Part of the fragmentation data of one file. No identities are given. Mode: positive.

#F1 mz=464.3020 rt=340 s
m/z 161.121|16;162.127|9;163.136|54;164.141|13;189.152|52;190.158|16;191.119|35;191.166|33;206.178|31;233.165|11;234.174|100;235.177|20;377.210|14;389.259|23;401.260|8;402.265|10;403.274|13;404.282|62;405.286|19;432.265|19;433.269|6;446.281|11

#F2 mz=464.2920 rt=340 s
m/z 148.113|38;149.120|14;161.120|18;162.128|38;163.135|100;164.141|25;176.144|19;189.152|81;190.159|42;191.119|52;191.164|65;205.172|35;206.178|40;219.151|16;233.166|29;234.174|27;389.260|46;390.264|13;401.260|15;403.275|19;404.281|18;432.267|24

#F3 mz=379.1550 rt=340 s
m/z 379.152|100;379.238|1

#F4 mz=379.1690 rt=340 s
m/z 337.107|55;346.120|100;361.145|58

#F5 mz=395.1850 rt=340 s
m/z 309.112|9;310.115|2;318.125|11;319.129|2;333.147|9;334.150|4;337.143|4;338.148|2;351.157|46;352.162|16;353.138|4;353.170|6;354.140|1;362.113|1;362.149|5;363.158|2;365.137|1;375.157|2;377.174|5;378.178|2;393.166|8;395.184|100

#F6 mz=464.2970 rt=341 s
m/z 148.114|38;149.119|13;161.121|16;162.129|36;163.136|100;164.142|26;176.145|16;189.153|85;190.160|43;191.120|51;191.164|71;205.172|36;206.179|43;219.151|17;233.167|29;234.174|28;389.262|47;390.265|14;401.262|17;403.276|18;404.283|17;432.268|24

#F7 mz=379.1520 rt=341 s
m/z 337.105|1;346.122|2;361.146|1;379.157|100

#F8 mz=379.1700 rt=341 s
m/z 309.112|6;322.122|5;324.102|9;325.108|5;333.115|5;337.109|44;338.115|11;339.124|35;340.129|7;346.122|100;347.125|26;348.137|56;349.109|14;349.140|11;350.117|12;351.125|22;352.131|8;353.138|4;361.146|26;362.150|10;363.161|29;364.162|4

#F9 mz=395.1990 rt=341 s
m/z 281.121|7;295.099|9;303.105|5;309.116|92;310.120|20;317.121|11;318.129|100;319.132|26;320.135|4;321.115|12;322.122|7;323.129|8;333.152|27;334.156|7;337.147|4;351.163|50;352.166|14;353.142|4;362.155|8;365.142|10;366.147|4;377.179|4

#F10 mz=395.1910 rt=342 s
m/z 296.111|1;309.119|10;310.124|2;318.133|13;319.136|3;321.120|1;322.128|1;333.157|11;334.160|2;351.168|50;352.171|14;353.146|3;353.174|2;354.149|1;362.160|5;363.165|2;365.147|2;366.153|1;367.160|1;377.184|7;378.188|2;395.195|100

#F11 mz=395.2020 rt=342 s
m/z 281.123|10;295.103|8;297.119|4;309.119|93;310.122|22;317.124|8;318.132|100;319.135|26;320.139|4;321.119|12;322.126|8;323.133|6;333.156|28;334.159|8;351.167|52;352.170|12;353.145|4;362.159|8;363.164|4;365.146|10;366.150|4;377.183|4

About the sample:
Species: Fungi
Mass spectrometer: Xevo G2-S QTof
Preparation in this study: Solid cultures extracted with ethyl acetate, cleaned by C18 solid phase extraction; reverse phase C18 LC-MS on Xevo G2-S QTof, positive electrospray.
Medium: solid medium
Extract: ethyl acetate, C18 solid phase extraction
Method: reverse phase C18, positive ESI, Xevo G2-S QTof
Material: fungal culture extract
Title: Metabolomic data of fungi from the Brazilian Amazon
Keywords: Fungi, Amazon, Brazil
Accession: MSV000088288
